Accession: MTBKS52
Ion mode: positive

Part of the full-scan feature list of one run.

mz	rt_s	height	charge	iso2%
556.439	752	1.3e1	-	-
110.924	752	3.0e0	-	-
130.967	752	1.7e1	-	-
142.994	752	1.1e1	-	-
100.959	752	4.1e0	-	-
244.882	752	4.1e0	-	-
112.120	752	3.0e0	-	-
137.967	753	1.2e1	-	-
219.991	753	4.1e0	-	-
121.953	753	2.0e0	-	-
113.968	754	3.5e1	-	-
140.956	754	1.1e1	-	-
156.991	754	1.3e1	-	-
416.846	754	2.0e0	-	-
117.966	755	1.8e1	-	-
518.372	755	4.1e0	-	-
101.106	755	2.4e0	-	-
143.965	756	3.2e1	-	-
128.952	756	1.3e1	-	-
108.961	756	4.1e0	-	-
139.033	756	2.0e0	-	-
186.979	757	3.4e1	-	-
137.963	757	1.0e1	-	-
600.474	757	3.0e0	-	-
101.512	757	1.0e1	-	-
473.358	758	2.0e1	-	-
183.962	758	5.1e0	-	-
517.374	758	9.1e0	1	22
429.324	759	1.6e1	-	-
114.017	759	9.1e0	-	-
102.128	759	6.3e0	-	-
236.936	759	3.0e0	-	-
112.467	759	2.0e0	-	-
556.449	759	9.1e0	-	-
147.958	759	5.1e0	-	-
111.464	759	3.3e0	-	-
110.977	759	2.0e0	-	-
101.070	760	1.3e1	-	-
101.011	760	6.1e0	-	-
570.450	760	3.0e0	-	-
539.435	760	3.0e0	-	-
563.283	760	2.0e0	-	-
142.964	761	5.8e0	-	-
155.971	761	2.0e0	-	-
100.017	761	1.6e1	-	-
112.520	762	2.7e1	-	-
144.988	762	1.0e1	-	-
163.995	762	6.1e0	-	-
139.026	762	4.1e0	-	-
108.968	762	4.1e0	-	-
429.330	762	3.3e1	-	-
115.968	762	2.9e1	-	-
468.402	762	1.5e1	-	-
108.023	762	6.1e0	-	-
160.984	762	6.1e0	-	-
101.969	762	4.6e0	-	-
149.028	763	1.2e1	-	-
117.962	763	1.2e1	-	-
101.512	763	8.1e0	-	-
201.004	764	6.1e0	-	-
341.264	764	2.0e0	-	-
241.896	765	2.4e1	-	-
165.985	765	1.8e1	-	-
437.291	765	2.0e0	-	-
110.945	766	3.0e0	-	-
116.983	766	3.0e0	-	-
122.963	766	2.0e0	-	-
299.879	766	2.0e0	-	-
139.020	766	3.0e0	-	-
101.071	767	1.1e1	-	-
108.028	767	4.1e0	-	-
101.043	767	4.1e0	-	-
223.993	767	1.5e1	-	-
130.967	767	1.1e1	-	-
114.968	767	5.1e0	-	-
715.209	767	4.1e0	-	-
301.151	768	7.1e0	-	-
161.977	768	6.1e0	-	-
116.983	768	3.0e0	-	-
337.282	769	3.5e1	-	-
154.973	769	1.8e1	-	-
125.972	769	9.1e0	-	-
294.893	769	3.0e0	-	-
157.086	769	3.0e0	-	-
142.987	770	8.1e0	-	-
159.974	770	8.1e0	-	-
140.465	770	3.0e0	-	-
112.522	771	2.6e1	-	-
145.953	771	1.7e1	-	-
100.017	771	1.4e1	-	-
112.293	771	3.0e0	-	-
225.913	771	2.0e0	-	-
245.886	771	1.0e1	-	-
130.012	771	3.0e0	-	-
283.902	771	2.9e0	-	-
113.969	772	3.0e1	-	-
115.970	772	2.6e1	1	-
430.360	772	6.1e0	-	-
113.067	772	3.0e0	-	-
124.971	773	4.1e0	-	-
